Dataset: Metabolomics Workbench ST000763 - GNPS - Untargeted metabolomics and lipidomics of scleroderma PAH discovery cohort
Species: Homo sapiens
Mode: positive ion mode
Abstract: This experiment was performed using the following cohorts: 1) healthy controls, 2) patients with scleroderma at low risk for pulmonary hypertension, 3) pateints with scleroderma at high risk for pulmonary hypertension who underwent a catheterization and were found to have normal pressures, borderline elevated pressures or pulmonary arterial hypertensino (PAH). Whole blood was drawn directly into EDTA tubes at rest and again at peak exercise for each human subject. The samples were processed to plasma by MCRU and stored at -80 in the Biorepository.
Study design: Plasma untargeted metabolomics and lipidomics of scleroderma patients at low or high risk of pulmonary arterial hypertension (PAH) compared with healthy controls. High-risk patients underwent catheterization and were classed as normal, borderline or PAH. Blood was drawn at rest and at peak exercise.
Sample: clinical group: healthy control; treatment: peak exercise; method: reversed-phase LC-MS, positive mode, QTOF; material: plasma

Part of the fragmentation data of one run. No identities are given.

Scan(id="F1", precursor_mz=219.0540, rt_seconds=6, peaks={159.026: 3247, 158.990: 2129, 98.972: 10000, 71.950: 317, 54.985: 565})

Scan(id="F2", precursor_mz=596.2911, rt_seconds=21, peaks={579.243: 4295, 561.229: 10000, 451.197: 1827, 433.188: 7246, 389.165: 3472, 345.139: 1835, 261.120: 438, 217.097: 5505, 173.073: 3719, 155.062: 1943})

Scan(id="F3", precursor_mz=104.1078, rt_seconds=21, peaks={104.104: 10000, 71.080: 108, 60.080: 2297, 59.075: 186, 58.065: 1788})

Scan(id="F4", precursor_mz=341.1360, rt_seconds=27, peaks={341.134: 10000, 324.212: 648, 280.965: 210, 280.918: 210, 259.128: 202, 243.021: 561, 176.874: 1576, 160.898: 590, 117.091: 496, 99.045: 416})

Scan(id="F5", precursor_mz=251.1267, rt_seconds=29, peaks={251.124: 6646, 233.124: 1940, 209.118: 10000, 168.003: 1317, 153.056: 1650, 149.022: 3035, 139.040: 749, 133.061: 1172, 121.026: 1467, 59.053: 586})

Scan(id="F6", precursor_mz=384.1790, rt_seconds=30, peaks={384.177: 10000, 367.265: 844, 346.017: 2419, 339.970: 821, 339.117: 452, 337.974: 3011, 293.980: 3906, 285.125: 770, 283.172: 465, 214.054: 450})

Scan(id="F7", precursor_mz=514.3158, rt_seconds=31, peaks={514.315: 10000, 512.681: 182, 415.212: 3857, 295.119: 127, 281.139: 423, 135.081: 535, 119.086: 2362, 100.113: 4138, 83.087: 476, 55.057: 135})

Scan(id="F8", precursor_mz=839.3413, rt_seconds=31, peaks={839.339: 1190, 453.167: 10000, 425.136: 3328})

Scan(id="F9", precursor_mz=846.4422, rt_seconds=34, peaks={846.438: 1814, 432.236: 4912, 415.209: 10000, 397.201: 366, 295.117: 362, 281.138: 1164, 135.080: 546, 119.085: 1350})

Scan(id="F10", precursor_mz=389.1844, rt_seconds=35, peaks={389.190: 10000, 371.274: 249, 371.178: 499, 269.114: 319, 122.067: 536, 121.067: 428, 107.078: 656, 106.075: 1738, 105.069: 4438, 70.041: 217})

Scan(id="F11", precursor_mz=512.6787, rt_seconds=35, peaks={495.382: 2849, 495.362: 1459, 477.310: 1433, 453.155: 10000, 441.331: 4134, 415.217: 3562, 327.206: 7626, 259.060: 1407, 184.071: 4005, 98.098: 3031})

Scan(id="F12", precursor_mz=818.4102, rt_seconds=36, peaks={818.409: 3057, 432.239: 4863, 415.212: 10000, 404.208: 1472, 387.182: 2468, 281.138: 538, 119.086: 1119})

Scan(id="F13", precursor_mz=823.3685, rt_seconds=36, peaks={823.367: 2423, 437.194: 10000, 409.160: 2456})

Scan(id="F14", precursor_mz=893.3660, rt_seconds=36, peaks={893.361: 3105, 479.341: 468, 479.163: 9189, 478.165: 585, 454.167: 722, 453.167: 10000, 437.188: 1864})

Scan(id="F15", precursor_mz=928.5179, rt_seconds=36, peaks={868.368: 324, 514.316: 10000, 514.183: 1118, 513.181: 992, 415.212: 494})

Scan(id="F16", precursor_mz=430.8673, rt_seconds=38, peaks={415.211: 10000, 414.199: 3586, 412.266: 1589, 395.292: 1752, 297.135: 8823, 279.118: 5488, 135.075: 1593, 133.064: 5288, 119.086: 2883})

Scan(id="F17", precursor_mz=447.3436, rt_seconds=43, peaks={447.349: 2342, 430.231: 10000, 391.142: 1995, 391.106: 2938, 387.197: 1913, 353.187: 1548, 297.119: 1332, 133.102: 1852, 120.090: 1383, 119.085: 1648})

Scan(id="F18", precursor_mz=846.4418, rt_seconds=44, peaks={846.440: 1433, 432.237: 3591, 415.210: 10000, 281.138: 928, 135.080: 381, 119.086: 1129})

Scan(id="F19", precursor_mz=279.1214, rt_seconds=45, peaks={219.091: 1398, 219.054: 1862, 219.018: 935, 201.046: 4198, 173.051: 412, 159.033: 5481, 158.997: 5936, 149.023: 4564, 133.067: 461, 98.976: 10000})

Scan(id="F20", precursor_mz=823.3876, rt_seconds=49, peaks={823.381: 5630, 787.314: 627, 455.170: 961, 453.166: 1132, 439.194: 618, 438.196: 1030, 437.192: 10000, 409.171: 3765, 408.190: 668, 407.182: 597})

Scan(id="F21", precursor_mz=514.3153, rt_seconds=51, peaks={514.316: 10000, 415.213: 6304, 281.138: 790, 135.081: 854, 119.086: 3301, 100.113: 7227, 83.087: 743, 55.057: 235})

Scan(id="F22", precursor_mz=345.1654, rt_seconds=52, peaks={345.169: 1355, 328.156: 439, 328.082: 1630, 277.107: 1272, 257.034: 340, 221.044: 10000, 216.024: 318, 193.048: 601})

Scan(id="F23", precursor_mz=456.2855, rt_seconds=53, peaks={421.330: 7879, 403.319: 3298, 385.308: 2568, 375.326: 3522, 369.175: 2126, 253.223: 2054, 156.137: 4345, 88.113: 10000, 88.077: 6724, 59.062: 3253})

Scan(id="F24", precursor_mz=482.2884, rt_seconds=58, peaks={482.291: 10000, 465.354: 3530, 447.348: 2893, 429.332: 2073, 422.187: 511, 411.325: 803, 401.346: 712, 279.229: 648, 100.113: 5146, 83.087: 448})

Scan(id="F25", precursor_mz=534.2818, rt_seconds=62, peaks={534.276: 3878, 449.154: 2380, 393.089: 1632, 268.176: 10000, 267.173: 8760, 212.110: 1193, 211.109: 4523, 156.052: 1233, 155.045: 4369, 98.984: 8265})

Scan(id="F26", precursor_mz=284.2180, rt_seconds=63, peaks={267.173: 5469, 235.170: 570, 211.109: 3152, 207.174: 844, 155.046: 2705, 98.985: 10000, 80.975: 416})

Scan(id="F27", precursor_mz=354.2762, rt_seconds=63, peaks={354.275: 4072, 267.172: 1516, 211.109: 523, 155.047: 398, 98.985: 899, 88.113: 10000, 88.076: 1628})

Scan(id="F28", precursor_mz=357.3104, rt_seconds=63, peaks={357.310: 10000, 340.257: 1146, 340.234: 3867, 340.174: 7979, 284.114: 3757, 228.051: 3284, 227.044: 2106, 100.111: 1121, 88.077: 1968, 59.063: 7109})

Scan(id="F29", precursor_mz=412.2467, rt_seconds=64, peaks={412.249: 10000, 377.303: 1199, 371.163: 2048, 359.297: 539, 359.286: 431, 245.121: 987, 199.115: 535, 133.064: 684, 100.112: 9102, 83.088: 935})

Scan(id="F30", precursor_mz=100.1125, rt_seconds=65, peaks={100.115: 6484, 83.088: 7422, 55.058: 10000, 53.042: 455})

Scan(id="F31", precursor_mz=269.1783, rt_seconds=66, peaks={269.178: 5527, 213.113: 2372, 212.113: 1460, 157.051: 2368, 156.050: 1299, 155.046: 540, 100.989: 10000, 98.985: 9751, 82.980: 558, 80.974: 598})

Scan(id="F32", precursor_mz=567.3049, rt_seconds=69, peaks={508.263: 464, 487.363: 341, 447.159: 312, 447.138: 359, 301.142: 10000, 289.155: 4275, 233.089: 403})

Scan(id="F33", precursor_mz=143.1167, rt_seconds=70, peaks={143.118: 10000, 102.094: 1433, 102.087: 401, 101.109: 7791, 101.041: 399, 84.083: 4802, 82.998: 452, 71.061: 334, 60.046: 868, 59.063: 5131})

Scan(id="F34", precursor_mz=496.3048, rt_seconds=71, peaks={496.307: 10000, 397.201: 2219, 263.126: 813, 184.074: 170, 119.085: 312, 100.113: 5332, 83.087: 435, 55.058: 160})

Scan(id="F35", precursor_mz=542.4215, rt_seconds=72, peaks={542.417: 1122, 525.180: 1346, 483.248: 10000, 337.274: 1056, 309.170: 1986, 291.159: 1288, 249.112: 5617, 231.102: 2707, 133.064: 2532, 100.113: 5824})

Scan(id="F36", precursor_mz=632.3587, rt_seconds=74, peaks={632.359: 10000, 572.293: 209, 570.167: 156, 545.346: 284, 533.254: 1335, 399.182: 176, 265.108: 101, 119.086: 560, 100.114: 602, 59.064: 89})

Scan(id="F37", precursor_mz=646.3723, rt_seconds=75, peaks={646.373: 10000, 586.276: 239, 547.268: 569, 520.331: 235, 413.198: 1409, 395.183: 225, 279.122: 506, 133.065: 461, 119.087: 187, 100.114: 582})

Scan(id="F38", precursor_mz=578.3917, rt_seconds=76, peaks={578.392: 1328, 520.339: 10000, 502.329: 690, 184.073: 1382})

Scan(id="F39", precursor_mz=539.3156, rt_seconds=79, peaks={539.313: 10000, 522.416: 236, 521.431: 393, 503.413: 670, 502.325: 1819, 455.195: 857, 440.316: 337, 319.190: 805, 263.234: 298, 104.108: 911})

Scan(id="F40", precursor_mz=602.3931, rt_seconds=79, peaks={602.388: 1017, 544.337: 10000, 526.331: 404, 184.072: 847, 104.107: 330})

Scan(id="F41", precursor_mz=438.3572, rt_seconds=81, peaks={421.356: 2433, 421.339: 2515, 403.313: 8424, 385.308: 5202, 375.327: 3378, 367.301: 2406, 361.308: 3959, 339.266: 2440, 239.150: 3498, 100.114: 10000})

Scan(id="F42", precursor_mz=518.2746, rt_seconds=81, peaks={518.270: 1013, 516.701: 1099, 459.248: 10000, 455.189: 859, 431.170: 1003, 313.276: 5125, 146.983: 3307, 119.083: 586, 88.113: 3096, 88.077: 3268})

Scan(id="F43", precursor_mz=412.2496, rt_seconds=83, peaks={412.249: 9912, 395.299: 379, 395.193: 486, 377.305: 949, 359.292: 593, 349.309: 514, 265.045: 422, 251.184: 532, 100.113: 10000, 83.087: 1238})

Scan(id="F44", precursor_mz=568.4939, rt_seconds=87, peaks={568.492: 10000, 509.262: 4753, 508.341: 504, 469.391: 770, 433.371: 299, 363.293: 264, 184.073: 374, 146.982: 342, 104.108: 408, 100.113: 3382})

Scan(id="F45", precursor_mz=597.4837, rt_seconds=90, peaks={597.478: 10000, 535.289: 1240, 518.328: 258, 498.345: 5874, 497.344: 3376, 496.339: 4753, 480.330: 313, 184.072: 1309, 104.107: 619, 59.063: 1154})

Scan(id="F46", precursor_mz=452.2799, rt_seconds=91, peaks={452.281: 9175, 435.367: 486, 435.326: 1362, 399.318: 1025, 389.339: 1676, 239.151: 361, 157.101: 380, 100.112: 10000, 83.088: 1263, 55.056: 302})

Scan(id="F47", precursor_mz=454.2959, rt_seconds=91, peaks={454.291: 10000, 436.285: 800, 313.295: 264, 313.273: 6558, 257.248: 295, 239.242: 379, 137.095: 287, 101.118: 321, 100.112: 4087, 83.086: 439})

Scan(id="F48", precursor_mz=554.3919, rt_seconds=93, peaks={554.393: 1261, 496.339: 10000, 478.329: 773, 184.073: 1432})

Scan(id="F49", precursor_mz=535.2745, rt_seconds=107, peaks={535.273: 10000, 518.384: 718, 518.278: 871, 518.261: 3652, 517.386: 538, 491.221: 524, 377.088: 459, 255.156: 755, 119.089: 977, 59.063: 2180})

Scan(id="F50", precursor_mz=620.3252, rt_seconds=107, peaks={620.321: 10000, 560.297: 1061, 504.267: 349, 465.176: 1113, 457.199: 373, 445.203: 242, 321.209: 352, 259.009: 245, 184.072: 374, 104.108: 287})

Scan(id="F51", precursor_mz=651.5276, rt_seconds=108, peaks={651.528: 10000, 591.361: 141, 573.348: 145, 552.429: 71, 544.344: 88, 472.370: 153, 349.213: 430, 325.214: 95, 184.073: 376, 59.063: 1016})

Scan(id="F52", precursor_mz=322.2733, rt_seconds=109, peaks={322.277: 10000, 305.266: 773, 304.209: 771, 281.180: 1854, 280.173: 740, 239.150: 5308, 238.152: 1365, 219.180: 1310, 100.116: 948, 84.083: 2163})

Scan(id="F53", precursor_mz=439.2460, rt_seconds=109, peaks={439.248: 2369, 379.218: 1672, 319.195: 10000, 263.127: 316})

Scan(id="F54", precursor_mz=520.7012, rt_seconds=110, peaks={502.397: 3191, 502.332: 1596, 489.767: 394, 421.353: 731, 421.319: 2192, 401.192: 713, 184.073: 10000, 104.110: 1388, 100.113: 5420, 86.104: 496})

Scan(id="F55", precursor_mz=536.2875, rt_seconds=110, peaks={536.287: 5601, 519.141: 760, 501.407: 533, 491.228: 3296, 478.209: 833, 477.193: 1300, 435.173: 10000, 229.003: 2445, 183.048: 446, 183.039: 1045})

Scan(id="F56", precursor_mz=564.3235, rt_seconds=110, peaks={564.322: 10000, 465.221: 1362, 339.251: 284, 331.147: 2428, 313.134: 627, 237.164: 886, 235.148: 4268, 223.147: 754, 220.123: 646, 100.113: 1522})

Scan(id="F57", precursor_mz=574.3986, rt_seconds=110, peaks={574.398: 10000, 557.291: 1544, 529.266: 375, 475.209: 434, 434.252: 415, 433.147: 264, 423.217: 261, 184.070: 328, 119.089: 323, 100.112: 1538})

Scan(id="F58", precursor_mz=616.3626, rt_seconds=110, peaks={616.365: 10000, 557.159: 379, 517.260: 1485, 417.256: 1040, 416.262: 702, 415.251: 418, 397.199: 260, 133.084: 307, 119.086: 643, 100.114: 613})

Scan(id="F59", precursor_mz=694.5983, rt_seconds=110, peaks={694.593: 10000, 692.416: 217, 636.379: 269, 634.435: 196, 579.534: 1987, 577.479: 938, 559.488: 161, 532.330: 112, 184.074: 189, 100.114: 1064})

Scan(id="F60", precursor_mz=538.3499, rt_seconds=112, peaks={538.352: 10000, 521.420: 2639, 521.245: 787, 503.410: 2688, 480.345: 6152, 478.190: 1804, 465.180: 2006, 439.245: 4158, 259.011: 1892, 100.113: 4626})

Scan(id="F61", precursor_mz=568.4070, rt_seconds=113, peaks={568.406: 1644, 510.355: 10000, 492.345: 589, 184.073: 1143})

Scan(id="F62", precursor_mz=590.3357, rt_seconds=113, peaks={590.335: 7065, 491.231: 2019, 435.169: 10000, 379.111: 592, 229.002: 2183, 183.042: 622, 100.113: 599})

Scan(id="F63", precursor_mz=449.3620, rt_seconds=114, peaks={449.359: 10000, 431.358: 3059, 431.344: 2739, 413.328: 2141, 389.330: 912, 389.206: 473, 366.168: 459, 319.196: 643, 279.229: 801, 84.086: 989})

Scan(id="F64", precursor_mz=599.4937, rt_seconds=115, peaks={599.492: 10000, 526.290: 1149, 512.370: 762, 470.237: 502, 470.217: 972, 364.178: 546, 321.257: 420, 319.195: 3760, 219.171: 1108, 59.063: 651})

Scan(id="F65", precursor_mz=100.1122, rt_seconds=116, peaks={100.115: 5947, 83.088: 7280, 55.058: 10000, 53.042: 364})

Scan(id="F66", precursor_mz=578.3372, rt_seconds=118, peaks={578.335: 10000, 533.276: 1530, 520.334: 457, 479.196: 751, 457.200: 1106, 435.168: 2917, 229.001: 638, 120.091: 713, 119.086: 712, 88.114: 1076})

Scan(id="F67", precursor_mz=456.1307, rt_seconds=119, peaks={456.135: 10000, 443.117: 709, 415.107: 9746, 399.076: 9292, 369.067: 1375, 349.222: 1460, 344.938: 1094, 340.719: 932, 340.218: 1940, 299.029: 1892})

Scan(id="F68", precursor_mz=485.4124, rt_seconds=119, peaks={485.412: 10000, 468.396: 3269, 386.354: 396, 286.185: 1619, 285.183: 2588, 284.183: 1552, 215.169: 295, 189.166: 554, 133.102: 789, 100.109: 554})

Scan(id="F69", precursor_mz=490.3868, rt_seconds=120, peaks={490.386: 2981, 473.363: 842, 434.156: 10000, 433.154: 2421, 378.096: 9946, 377.093: 5474, 322.029: 2649, 321.027: 2866, 147.020: 1957, 100.112: 951})

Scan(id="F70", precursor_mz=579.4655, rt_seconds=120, peaks={561.483: 4337, 534.278: 10000, 519.329: 2919, 435.181: 3053, 263.118: 3710, 120.090: 3323, 119.083: 3766, 89.117: 2504, 88.115: 3263, 59.063: 3464})

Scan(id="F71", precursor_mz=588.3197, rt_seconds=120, peaks={588.322: 10000, 532.254: 181, 489.219: 113, 433.154: 3579, 377.092: 526, 244.996: 127, 100.113: 1768, 83.087: 131})

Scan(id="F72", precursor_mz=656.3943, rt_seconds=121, peaks={557.308: 1043, 557.283: 3591, 541.368: 10000, 421.205: 4773, 167.156: 571, 126.105: 1947, 125.109: 1173, 119.088: 1661, 100.112: 1728, 83.084: 704})

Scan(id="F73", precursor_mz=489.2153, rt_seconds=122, peaks={489.213: 6699, 433.155: 6162, 377.091: 10000, 321.029: 4634, 175.016: 397, 147.019: 1624})

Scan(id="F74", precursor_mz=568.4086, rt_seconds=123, peaks={551.245: 340, 533.451: 715, 533.214: 506, 510.355: 10000, 509.191: 460, 492.344: 834, 184.072: 3203, 100.111: 787, 59.063: 799})

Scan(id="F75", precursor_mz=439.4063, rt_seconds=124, peaks={422.355: 8164, 319.192: 567, 240.152: 7841, 239.149: 10000, 177.112: 766, 151.095: 359, 134.091: 989, 133.086: 3089, 90.064: 445, 89.061: 2045})

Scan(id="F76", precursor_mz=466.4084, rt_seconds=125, peaks={466.409: 10000, 449.361: 2883, 431.353: 2466, 421.358: 365, 413.345: 2340, 403.357: 1680, 389.334: 458, 279.230: 453, 239.150: 1755, 133.084: 344})

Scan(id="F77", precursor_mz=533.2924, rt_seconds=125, peaks={488.237: 953, 474.257: 1510, 413.181: 2199, 399.209: 1993, 398.202: 1076, 309.123: 948, 133.063: 1915, 121.094: 911, 120.089: 5594, 119.085: 10000})

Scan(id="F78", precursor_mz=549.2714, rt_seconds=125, peaks={532.277: 10000, 489.215: 556, 412.183: 546, 398.205: 1126, 377.092: 550, 264.132: 610, 263.127: 798, 133.065: 674, 120.089: 1158, 119.086: 3132})

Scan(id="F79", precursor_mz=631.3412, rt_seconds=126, peaks={532.278: 10000, 531.274: 2243, 398.205: 1420, 397.202: 886, 263.129: 1001, 133.065: 695, 120.090: 811, 119.086: 2730, 101.113: 1118, 100.114: 2946})

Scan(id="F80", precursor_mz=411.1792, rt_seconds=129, peaks={411.177: 5830, 370.208: 1393, 351.200: 1017, 310.169: 10000, 296.186: 498, 215.104: 425, 133.066: 3245})

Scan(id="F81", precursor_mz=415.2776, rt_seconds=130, peaks={415.281: 1853, 355.215: 1808, 295.194: 10000, 119.087: 353})

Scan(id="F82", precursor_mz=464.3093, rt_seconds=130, peaks={464.314: 10000, 447.350: 398, 446.308: 1514, 429.335: 268, 390.294: 139, 310.311: 973, 292.301: 2048, 223.169: 338, 171.138: 2018, 88.112: 380})

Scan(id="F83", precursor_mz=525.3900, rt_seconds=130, peaks={507.359: 790, 198.088: 531, 185.076: 2640, 184.073: 10000, 125.001: 363})

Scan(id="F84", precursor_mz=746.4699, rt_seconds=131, peaks={686.396: 5887, 686.367: 7358, 686.333: 2941, 686.214: 5882, 647.375: 10000, 531.263: 3883, 295.118: 2894, 216.156: 4776, 184.079: 3049, 100.112: 5218})

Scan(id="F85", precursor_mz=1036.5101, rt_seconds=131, peaks={1036.506: 5435, 548.299: 4333, 531.272: 10000, 411.182: 597, 397.205: 891, 119.087: 490})

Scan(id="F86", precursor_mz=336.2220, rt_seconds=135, peaks={295.195: 10000, 253.160: 332})

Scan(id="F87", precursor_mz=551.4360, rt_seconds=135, peaks={551.437: 10000, 534.288: 5396, 414.200: 513, 295.195: 8481, 238.165: 418, 237.164: 563, 184.073: 420, 120.091: 705, 119.086: 1530, 59.063: 605})

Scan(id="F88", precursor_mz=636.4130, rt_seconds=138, peaks={619.375: 518, 619.297: 604, 576.366: 375, 554.257: 1225, 453.191: 332, 433.156: 758, 184.074: 10000, 104.109: 354, 100.112: 842})

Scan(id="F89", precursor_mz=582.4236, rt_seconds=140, peaks={582.424: 1315, 524.371: 10000, 506.360: 655, 184.074: 1008})

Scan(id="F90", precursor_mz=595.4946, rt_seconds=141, peaks={595.500: 9834, 577.480: 10000, 560.476: 3123, 559.471: 4912, 542.464: 711, 541.469: 786, 435.345: 1553, 405.370: 1328, 391.362: 1326, 279.233: 1093})

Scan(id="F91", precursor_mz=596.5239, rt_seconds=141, peaks={579.485: 1211, 578.484: 10000, 561.484: 4937, 560.478: 4853, 543.476: 2311, 524.369: 1186, 497.279: 2277, 436.347: 1168, 392.367: 1316, 100.114: 2222})

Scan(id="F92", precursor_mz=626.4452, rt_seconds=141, peaks={626.445: 10000, 609.244: 524, 527.378: 757, 527.332: 551, 526.376: 297, 525.368: 869, 524.369: 625, 516.278: 1046, 268.299: 465, 100.114: 445})

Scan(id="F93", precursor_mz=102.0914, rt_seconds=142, peaks={102.093: 8770, 74.097: 668, 60.084: 1076, 60.048: 10000, 58.068: 693})

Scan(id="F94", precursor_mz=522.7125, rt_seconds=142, peaks={505.427: 2974, 504.421: 3962, 504.348: 8701, 423.357: 9978, 405.342: 6214, 184.073: 10000, 124.998: 1479, 104.104: 2250, 100.115: 4190, 88.114: 1655})

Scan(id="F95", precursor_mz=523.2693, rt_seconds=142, peaks={523.276: 10000, 506.366: 547, 463.275: 1179, 463.227: 262, 463.202: 524, 403.209: 4424, 361.186: 462, 235.138: 280, 185.072: 248, 59.063: 942})

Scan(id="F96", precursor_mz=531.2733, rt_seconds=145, peaks={531.277: 10000, 472.311: 2040, 471.323: 408, 411.185: 822, 397.198: 626, 279.127: 338, 263.127: 1066, 235.149: 1052, 133.066: 1278, 119.086: 5435})

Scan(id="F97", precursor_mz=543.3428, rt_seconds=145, peaks={543.343: 10000, 513.809: 405, 506.357: 839, 459.224: 417, 341.307: 249, 330.208: 159, 329.205: 170, 316.943: 187, 162.948: 160, 104.107: 646})

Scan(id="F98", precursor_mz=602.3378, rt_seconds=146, peaks={602.337: 10000, 541.222: 337, 532.254: 377, 461.254: 121, 433.155: 3523, 377.100: 216, 377.084: 362, 324.280: 112, 321.026: 121, 100.113: 1163})

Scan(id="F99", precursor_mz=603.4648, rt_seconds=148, peaks={603.461: 8921, 434.157: 905, 433.153: 498, 321.210: 10000, 100.112: 512})

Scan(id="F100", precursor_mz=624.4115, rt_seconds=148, peaks={624.413: 10000, 607.467: 288, 607.373: 177, 564.174: 292, 562.318: 370, 525.370: 1183, 524.374: 938, 184.074: 226, 100.112: 290, 59.063: 1903})

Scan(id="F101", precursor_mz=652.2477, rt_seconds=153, peaks={637.306: 3358, 635.287: 10000, 581.231: 642, 579.242: 641, 579.225: 3095, 553.332: 626, 523.141: 1217, 349.166: 497, 185.077: 724, 184.074: 4391})

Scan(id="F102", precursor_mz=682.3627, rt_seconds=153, peaks={682.362: 10000, 637.305: 2296, 581.241: 1175, 525.178: 263})

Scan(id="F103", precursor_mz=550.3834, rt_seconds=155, peaks={550.383: 6948, 533.281: 10000, 532.374: 495, 532.278: 311, 399.209: 728, 265.131: 311, 264.130: 347, 184.073: 1022, 120.088: 834, 119.085: 1599})

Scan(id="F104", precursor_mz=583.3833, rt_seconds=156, peaks={583.382: 6528, 566.362: 367, 219.173: 10000, 203.138: 309})

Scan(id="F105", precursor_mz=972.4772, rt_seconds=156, peaks={972.479: 2283, 654.331: 3169, 638.310: 479, 637.304: 10000, 581.242: 1559})

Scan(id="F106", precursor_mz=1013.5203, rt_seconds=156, peaks={1013.519: 3652, 974.928: 740, 737.409: 440, 736.411: 9927, 654.332: 2396, 638.312: 357, 637.304: 10000, 581.239: 1343})

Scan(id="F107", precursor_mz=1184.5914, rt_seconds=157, peaks={1184.599: 4485, 637.303: 869, 548.300: 1161, 531.274: 10000, 397.201: 539})

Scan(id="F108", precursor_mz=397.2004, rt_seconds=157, peaks={397.198: 10000, 314.127: 577, 133.063: 751, 119.086: 4714})

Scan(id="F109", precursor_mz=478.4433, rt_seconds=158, peaks={478.447: 10000, 450.185: 4313, 443.349: 6419, 425.345: 1397, 397.345: 2700, 371.079: 1958, 359.155: 3210, 100.112: 1356, 88.113: 9993, 88.077: 4043})

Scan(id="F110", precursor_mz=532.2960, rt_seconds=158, peaks={412.184: 1427, 398.206: 1732, 397.195: 812, 308.120: 771, 307.116: 860, 264.130: 1204, 263.126: 1353, 133.064: 1913, 120.089: 3921, 119.086: 10000})

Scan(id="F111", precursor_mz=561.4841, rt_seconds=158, peaks={561.478: 10000, 543.465: 1814, 526.373: 571, 429.310: 516, 400.267: 1432, 399.263: 498, 371.241: 1199, 356.281: 705, 321.292: 893, 119.083: 306})

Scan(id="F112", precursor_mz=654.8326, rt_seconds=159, peaks={638.308: 4639, 637.303: 10000, 582.245: 1458, 581.241: 5210, 525.179: 1520, 393.086: 448, 337.024: 478})

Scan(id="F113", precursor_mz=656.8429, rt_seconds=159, peaks={654.330: 1520, 640.313: 1555, 639.311: 8960, 638.309: 429, 637.303: 10000, 583.245: 3262, 582.246: 638, 581.239: 3616, 527.186: 780, 525.181: 747})

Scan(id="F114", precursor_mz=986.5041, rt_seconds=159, peaks={986.490: 3984, 682.359: 10000, 676.264: 316, 659.286: 309, 654.330: 2139, 638.311: 351, 637.301: 9585, 581.241: 1724})

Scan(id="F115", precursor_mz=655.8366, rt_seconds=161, peaks={639.310: 1368, 638.308: 10000, 637.304: 344, 583.248: 367, 582.245: 3892, 581.242: 705, 526.182: 1001, 525.177: 336})

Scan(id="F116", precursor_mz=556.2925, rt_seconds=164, peaks={556.295: 10000, 539.421: 428, 539.253: 329, 521.419: 140, 496.179: 152, 483.195: 156, 371.228: 700, 177.109: 132, 100.112: 2432, 83.087: 170})

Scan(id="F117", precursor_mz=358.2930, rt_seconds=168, peaks={358.293: 10000, 341.158: 531, 341.093: 8774, 298.273: 1714, 256.961: 1074, 229.044: 392, 212.237: 565, 152.063: 355, 100.113: 288, 87.047: 1362})

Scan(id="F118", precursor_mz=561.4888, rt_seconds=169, peaks={561.484: 10000, 543.470: 907, 543.375: 204, 525.477: 245, 502.298: 883, 501.313: 452, 449.373: 217, 104.107: 161, 100.109: 170, 59.065: 155})
